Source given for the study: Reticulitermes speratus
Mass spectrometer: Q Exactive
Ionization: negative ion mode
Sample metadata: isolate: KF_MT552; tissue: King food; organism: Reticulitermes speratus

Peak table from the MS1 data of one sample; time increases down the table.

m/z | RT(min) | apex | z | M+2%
388.8753 | 3.17 | 2.2e4 | - | -
308.9056 | 3.17 | 2.0e4 | - | -
231.8709 | 3.17 | 1.9e4 | - | -
246.8639 | 3.17 | 1.7e4 | - | -
249.9707 | 3.17 | 1.6e4 | - | -
662.1039 | 3.17 | 1.5e4 | - | -
378.9818 | 3.17 | 1.4e4 | - | -
364.8749 | 3.17 | 1.4e4 | - | -
299.9608 | 3.17 | 1.2e4 | - | -
564.8186 | 3.20 | 1.7e4 | - | -
251.1481 | 3.20 | 1.6e4 | - | -
254.9757 | 3.20 | 1.6e4 | - | -
406.8647 | 3.20 | 1.3e4 | - | -
339.8588 | 3.20 | 1.2e4 | - | -
514.1520 | 3.24 | 2.1e4 | - | -
272.9589 | 3.24 | 1.4e4 | - | -
385.1275 | 3.27 | 3.0e4 | - | -
245.9467 | 3.27 | 2.7e4 | - | -
383.8575 | 3.27 | 1.9e4 | - | -
460.7835 | 3.27 | 1.9e4 | - | -
300.0492 | 3.27 | 1.9e4 | - | -
291.8654 | 3.27 | 1.5e4 | - | -
451.8085 | 3.27 | 1.4e4 | - | -
255.9345 | 3.27 | 1.1e4 | - | -
278.9027 | 3.31 | 5.8e4 | - | -
389.8623 | 3.31 | 1.9e4 | - | -
296.9134 | 3.31 | 1.2e4 | - | -
323.8731 | 3.35 | 1.8e4 | - | -
408.8616 | 3.35 | 1.3e4 | - | -
230.9557 | 3.38 | 2.2e4 | - | -
369.8777 | 3.38 | 1.5e4 | - | -
454.8404 | 3.38 | 1.2e4 | - | -
254.9395 | 3.38 | 1.1e4 | - | -
286.9094 | 3.38 | 9.2e3 | - | -
298.9139 | 3.41 | 2.4e4 | - | -
287.9413 | 3.41 | 2.0e4 | - | -
376.8914 | 3.41 | 1.7e4 | - | -
317.9175 | 3.41 | 1.5e4 | - | -
440.8283 | 3.44 | 1.8e4 | - | -
275.0356 | 3.47 | 1.8e4 | - | -
348.8698 | 3.47 | 1.4e4 | - | -
287.1139 | 3.47 | 1.3e4 | - | -
321.8851 | 3.47 | 1.3e4 | - | -
309.9573 | 3.47 | 1.1e4 | - | -
239.1285 | 3.51 | 3.3e4 | - | -
324.9086 | 3.51 | 2.0e4 | - | -
240.9025 | 3.51 | 1.4e4 | - | -
382.0008 | 3.51 | 1.3e4 | - | -
264.9631 | 3.51 | 1.2e4 | - | -
329.1611 | 3.51 | 1.1e4 | - | -
297.8273 | 3.55 | 1.9e4 | - | -
344.9794 | 3.55 | 1.8e4 | - | -
320.9508 | 3.55 | 1.5e4 | - | -
237.8878 | 3.55 | 1.2e4 | - | -
379.8401 | 3.55 | 9.6e3 | - | -
224.9209 | 3.55 | 9.5e3 | - | -
360.9084 | 3.59 | 1.6e4 | - | -
290.9337 | 3.59 | 1.5e4 | - | -
274.8591 | 3.63 | 5.6e4 | - | -
363.8767 | 3.63 | 5.4e4 | - | -
379.8635 | 3.63 | 4.0e4 | - | -
290.8540 | 3.63 | 3.4e4 | - | -
278.8534 | 3.63 | 3.4e4 | - | -
459.7835 | 3.63 | 3.0e4 | - | -
521.8159 | 3.63 | 2.3e4 | - | -
317.8478 | 3.63 | 1.8e4 | - | -
454.7907 | 3.63 | 1.6e4 | - | -
344.8655 | 3.63 | 1.5e4 | - | -
344.8520 | 3.63 | 1.4e4 | - | -
310.8579 | 3.63 | 1.3e4 | - | -
250.9077 | 3.63 | 1.3e4 | - | -
346.0563 | 3.63 | 1.3e4 | - | -
313.8717 | 3.63 | 1.1e4 | - | -
483.7977 | 3.66 | 5.5e4 | - | -
324.8591 | 3.66 | 5.3e4 | - | -
304.8698 | 3.66 | 5.3e4 | - | -
617.7134 | 3.66 | 5.0e4 | - | -
529.3027 | 3.66 | 5.0e4 | - | -
497.7894 | 3.66 | 4.3e4 | - | -
351.8682 | 3.66 | 4.0e4 | - | -
494.7914 | 3.66 | 3.5e4 | - | -
479.8035 | 3.66 | 3.3e4 | - | -
334.8804 | 3.66 | 3.1e4 | - | -
262.8584 | 3.66 | 2.7e4 | - | -
377.9111 | 3.66 | 2.7e4 | - | -
326.8464 | 3.66 | 2.5e4 | - | -
383.8572 | 3.66 | 2.1e4 | - | -
336.8797 | 3.66 | 2.0e4 | - | -
238.9368 | 3.66 | 1.7e4 | - | -
475.8082 | 3.66 | 1.6e4 | - | -
277.9369 | 3.66 | 1.6e4 | - | -
436.8667 | 3.66 | 1.5e4 | - | -
274.9372 | 3.66 | 1.5e4 | - | -
232.9251 | 3.66 | 1.4e4 | - | -
346.8901 | 3.66 | 1.3e4 | - | -
382.8753 | 3.66 | 1.3e4 | - | -
288.9276 | 3.66 | 1.3e4 | - | -
242.8872 | 3.66 | 1.2e4 | - | -
424.8190 | 3.70 | 1.5e4 | - | -
225.9598 | 3.70 | 1.1e4 | - | -
